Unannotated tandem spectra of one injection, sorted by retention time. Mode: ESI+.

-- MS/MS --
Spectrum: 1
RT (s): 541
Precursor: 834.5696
#1 254.213 = 13
#2 255.218 = 12
#3 813.600 = 5
#4 834.569 = 1000

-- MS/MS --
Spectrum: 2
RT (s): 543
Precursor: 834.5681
#1 254.214 = 15
#2 255.214 = 8
#3 632.428 = 6
#4 814.594 = 5
#5 834.570 = 1000

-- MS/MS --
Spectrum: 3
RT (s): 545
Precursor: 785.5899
#1 165.092 = 51
#2 233.194 = 47
#3 254.212 = 1000
#4 255.216 = 136
#5 298.235 = 159
#6 299.244 = 71
#7 342.268 = 62
#8 586.393 = 210
#9 587.395 = 52
#10 768.559 = 270
#11 769.568 = 91

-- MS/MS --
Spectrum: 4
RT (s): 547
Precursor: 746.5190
#1 255.217 = 5
#2 746.518 = 1000

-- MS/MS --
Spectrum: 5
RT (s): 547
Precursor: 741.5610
#1 108.087 = 40
#2 148.010 = 42
#3 233.189 = 49
#4 254.213 = 1000
#5 255.216 = 175
#6 277.223 = 52
#7 298.237 = 198
#8 342.774 = 52
#9 430.245 = 50
#10 542.365 = 169
#11 543.372 = 80
#12 724.537 = 235
#13 725.538 = 114
#14 726.550 = 45

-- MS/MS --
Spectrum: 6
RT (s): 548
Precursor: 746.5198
#1 184.076 = 7
#2 255.216 = 9
#3 493.322 = 5
#4 746.517 = 1000

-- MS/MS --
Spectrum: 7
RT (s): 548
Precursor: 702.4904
#1 255.214 = 5
#2 449.286 = 10
#3 702.491 = 1000

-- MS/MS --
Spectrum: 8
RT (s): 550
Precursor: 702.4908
#1 254.212 = 5
#2 702.491 = 1000

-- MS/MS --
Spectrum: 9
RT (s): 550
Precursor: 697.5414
#1 254.213 = 1000
#2 255.217 = 112
#3 298.237 = 111
#4 498.349 = 82
#5 680.502 = 154

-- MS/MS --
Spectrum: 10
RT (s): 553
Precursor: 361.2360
#1 184.893 = 116
#2 361.237 = 1000

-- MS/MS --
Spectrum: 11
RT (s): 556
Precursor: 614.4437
#1 80.949 = 35
#2 184.893 = 85
#3 339.251 = 36
#4 346.792 = 43
#5 614.439 = 1000

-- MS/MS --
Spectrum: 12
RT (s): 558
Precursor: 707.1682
#1 184.078 = 27
#2 184.893 = 25
#3 223.062 = 32
#4 225.053 = 30
#5 256.820 = 24
#6 281.048 = 24
#7 287.009 = 25
#8 300.066 = 32
#9 347.299 = 25
#10 355.071 = 76
#11 356.070 = 39
#12 357.068 = 104
#13 361.025 = 37
#14 707.168 = 1000

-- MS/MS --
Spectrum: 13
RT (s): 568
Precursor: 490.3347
#1 90.979 = 31
#2 181.034 = 32
#3 184.883 = 39
#4 187.036 = 46
#5 208.045 = 184
#6 472.325 = 39
#7 490.335 = 1000

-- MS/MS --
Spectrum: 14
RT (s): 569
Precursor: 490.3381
#1 184.891 = 64
#2 208.043 = 221
#3 209.052 = 33
#4 472.334 = 37
#5 488.426 = 31
#6 490.332 = 1000

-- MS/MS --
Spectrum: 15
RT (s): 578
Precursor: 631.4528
#1 80.949 = 32
#2 628.406 = 31
#3 631.452 = 1000

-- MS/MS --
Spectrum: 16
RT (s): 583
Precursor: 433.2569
#1 80.949 = 203
#2 167.071 = 387
#3 433.259 = 1000

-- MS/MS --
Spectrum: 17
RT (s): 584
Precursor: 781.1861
#1 80.948 = 40
#2 115.075 = 40
#3 267.004 = 67
#4 281.054 = 36
#5 299.064 = 55
#6 355.066 = 116
#7 356.075 = 106
#8 357.070 = 82
#9 359.063 = 46
#10 360.028 = 36
#11 430.079 = 49
#12 431.094 = 37
#13 625.412 = 52
#14 781.188 = 1000

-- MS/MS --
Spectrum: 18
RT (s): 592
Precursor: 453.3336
#1 132.990 = 56
#2 138.128 = 56
#3 184.137 = 56
#4 184.892 = 132
#5 187.038 = 1000
#6 188.043 = 58
#7 205.049 = 126
#8 450.289 = 363
#9 451.290 = 145
#10 453.334 = 140

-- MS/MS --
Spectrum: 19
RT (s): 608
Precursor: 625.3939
#1 540.007 = 101
#2 622.029 = 1000
#3 623.032 = 246
#4 625.394 = 75

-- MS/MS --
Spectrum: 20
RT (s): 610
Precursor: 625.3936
#1 477.989 = 49
#2 540.006 = 131
#3 622.029 = 1000
#4 623.032 = 244
#5 625.395 = 60

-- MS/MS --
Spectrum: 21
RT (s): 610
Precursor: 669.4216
#1 97.064 = 36
#2 216.923 = 47
#3 226.956 = 54
#4 285.822 = 34
#5 382.349 = 39
#6 666.619 = 378
#7 667.622 = 204
#8 669.420 = 1000

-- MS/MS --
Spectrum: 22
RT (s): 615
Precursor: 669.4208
#1 158.961 = 35
#2 216.922 = 47
#3 284.812 = 33
#4 666.619 = 436
#5 667.621 = 212
#6 669.419 = 1000

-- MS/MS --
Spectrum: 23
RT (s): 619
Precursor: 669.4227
#1 216.924 = 56
#2 226.952 = 48
#3 284.821 = 56
#4 666.405 = 43
#5 666.617 = 447
#6 667.622 = 262
#7 669.419 = 1000

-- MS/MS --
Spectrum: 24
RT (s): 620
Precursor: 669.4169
#1 80.948 = 45
#2 216.922 = 57
#3 282.282 = 39
#4 382.343 = 41
#5 666.622 = 317
#6 667.096 = 41
#7 667.619 = 156
#8 669.421 = 1000

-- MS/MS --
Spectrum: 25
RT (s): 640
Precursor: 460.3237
#1 90.978 = 36
#2 158.963 = 69
#3 194.027 = 150
#4 195.036 = 38
#5 460.326 = 1000

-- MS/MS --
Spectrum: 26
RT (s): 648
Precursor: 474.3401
#1 80.949 = 54
#2 90.978 = 67
#3 208.042 = 185
#4 209.049 = 86
#5 471.330 = 79
#6 472.332 = 96
#7 474.340 = 1000

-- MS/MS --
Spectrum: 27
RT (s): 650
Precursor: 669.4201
#1 158.965 = 31
#2 216.926 = 35
#3 226.953 = 111
#4 666.624 = 40
#5 667.623 = 70
#6 669.419 = 1000

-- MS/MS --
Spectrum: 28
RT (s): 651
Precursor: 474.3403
#1 82.946 = 44
#2 90.978 = 73
#3 208.043 = 142
#4 209.050 = 61
#5 471.337 = 49
#6 472.332 = 60
#7 474.340 = 1000

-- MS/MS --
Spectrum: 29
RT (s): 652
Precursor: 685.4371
#1 685.436 = 1000
#2 685.591 = 5

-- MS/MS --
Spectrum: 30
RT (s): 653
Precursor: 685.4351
#1 685.436 = 1000

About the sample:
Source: Homo sapiens
Acquired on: maXis
Preparation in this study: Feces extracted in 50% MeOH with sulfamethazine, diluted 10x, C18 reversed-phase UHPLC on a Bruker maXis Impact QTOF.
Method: C18 RP-UHPLC, Bruker maXis Impact
Clinical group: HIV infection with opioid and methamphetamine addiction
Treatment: with buffer
Extract: 50% methanol
Material: feces
Dataset: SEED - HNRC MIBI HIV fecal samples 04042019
